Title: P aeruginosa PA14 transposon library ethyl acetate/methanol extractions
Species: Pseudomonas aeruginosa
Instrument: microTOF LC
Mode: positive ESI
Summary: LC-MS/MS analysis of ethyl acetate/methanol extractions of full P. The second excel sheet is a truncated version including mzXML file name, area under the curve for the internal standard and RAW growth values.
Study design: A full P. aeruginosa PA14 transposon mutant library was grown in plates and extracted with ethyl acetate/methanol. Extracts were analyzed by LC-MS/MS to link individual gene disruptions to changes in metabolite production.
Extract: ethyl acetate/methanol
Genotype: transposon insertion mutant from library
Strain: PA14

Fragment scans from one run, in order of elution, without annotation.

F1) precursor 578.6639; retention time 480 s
578.665;1000,
575.408;136,
576.437;112,
296.323;84,
379.197;84,
205.161;67,
446.298;67,
236.120;65,
373.164;62,
298.323;60,
256.994;53,
326.384;53,
226.140;50,
405.326;50,
299.293;48,
311.118;48,
286.174;45

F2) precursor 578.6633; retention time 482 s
130.160;1000,
576.417;645,
298.343;548,
576.890;548,
167.062;532,
299.343;516,
575.384;516,
257.125;500,
122.047;387,
324.340;387,
190.134;355,
555.325;355,
575.539;355,
425.391;339,
140.142;323,
185.080;323,
421.136;226

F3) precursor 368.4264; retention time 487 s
368.425;1000,
324.335;157,
179.180;126,
325.324;114,
284.300;110,
352.262;106,
196.972;94,
366.361;75

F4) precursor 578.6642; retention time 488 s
578.659;1000,
298.354;206,
130.161;150,
573.165;108,
197.071;87,
296.334;87,
250.249;82,
507.916;79,
453.224;77,
299.271;74,
334.337;74,
357.233;74,
360.372;74,
576.416;69,
137.142;66,
264.279;66,
458.309;66,
556.306;66,
236.091;63,
326.378;61,
177.155;58,
274.257;58

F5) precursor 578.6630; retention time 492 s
578.659;1000,
575.418;136,
298.345;123,
576.383;88,
130.164;79,
534.319;67,
164.919;65,
526.495;61,
365.250;56,
326.380;54,
374.184;54,
123.113;50,
482.384;50,
395.350;48,
335.151;42,
483.364;42,
477.399;40,
532.317;40

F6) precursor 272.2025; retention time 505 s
272.200;1000,
184.075;470,
185.081;325,
270.201;325,
172.076;205,
159.067;197,
161.082;157,
160.074;145,
173.071;145,
170.092;120,
186.061;120,
144.079;108

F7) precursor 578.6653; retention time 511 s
135.118;1000,
499.430;933,
138.083;900,
327.379;833,
331.277;833,
535.367;833,
241.240;767,
282.272;733,
314.211;667,
510.459;667,
205.196;633,
326.378;633,
411.184;633,
575.559;567
